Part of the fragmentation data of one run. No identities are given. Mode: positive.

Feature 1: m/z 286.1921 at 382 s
- MAJOR (above 10% of base peak): 146.060, 147.068, 172.073, 175.064, 186.056, 188.066, 200.072, 221.121, 272.207
- MINOR (below 10%): 158.065

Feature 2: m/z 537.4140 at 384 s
- MAJOR (above 10% of base peak): 144.054, 163.153, 205.192, 257.245, 259.147, 260.164, 265.252, 371.172, 496.280, 497.295

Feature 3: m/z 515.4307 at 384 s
- MAJOR (above 10% of base peak): 71.084, 89.008, 115.025, 143.018, 170.147, 239.239, 251.246, 257.247, 258.255, 275.252

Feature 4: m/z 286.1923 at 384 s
- MAJOR (above 10% of base peak): 147.071, 175.063, 186.057, 200.068
- MINOR (below 10%): 159.062, 160.074, 188.079, 190.085, 202.087, 226.125

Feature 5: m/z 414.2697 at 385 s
- MAJOR (above 10% of base peak): 193.072, 194.080, 196.088, 206.092, 210.103, 221.106, 222.106, 238.136
- MINOR (below 10%): 184.081, 209.099

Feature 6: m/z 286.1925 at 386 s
- MAJOR (above 10% of base peak): 146.058, 147.069, 175.064, 176.067, 186.056, 187.059, 188.074, 198.088, 202.082
- MINOR (below 10%): 159.053

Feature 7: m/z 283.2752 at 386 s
- MAJOR (above 10% of base peak): 98.065, 146.063, 153.167, 172.081, 175.065, 186.059, 199.103, 200.066, 212.069, 226.100

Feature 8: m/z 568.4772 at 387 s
- MAJOR (above 10% of base peak): 247.239, 294.061, 311.293, 368.354
- MINOR (below 10%): 172.073, 199.202, 266.248, 295.065, 298.215, 369.342

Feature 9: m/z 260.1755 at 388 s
- MAJOR (above 10% of base peak): 134.059, 146.061, 147.068, 159.068, 174.052, 175.065, 187.103, 200.068, 201.082, 258.183

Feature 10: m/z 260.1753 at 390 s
- MAJOR (above 10% of base peak): 89.042, 146.065, 147.067, 159.071, 172.081, 174.060, 175.063, 176.064, 188.068, 258.151

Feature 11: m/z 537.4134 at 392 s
- MAJOR (above 10% of base peak): 174.061, 243.130, 260.165, 271.092, 298.216, 435.417, 476.996, 496.400, 497.300, 527.445

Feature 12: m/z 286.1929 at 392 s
- MAJOR (above 10% of base peak): 146.061, 158.060, 174.055, 175.064, 176.074, 186.057, 187.062, 188.073, 270.190, 284.300

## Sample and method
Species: Pseudomonas aeruginosa
Mass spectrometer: microTOF LC
Extract: ethyl acetate/methanol
Genotype: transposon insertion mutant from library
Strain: PA14
Title: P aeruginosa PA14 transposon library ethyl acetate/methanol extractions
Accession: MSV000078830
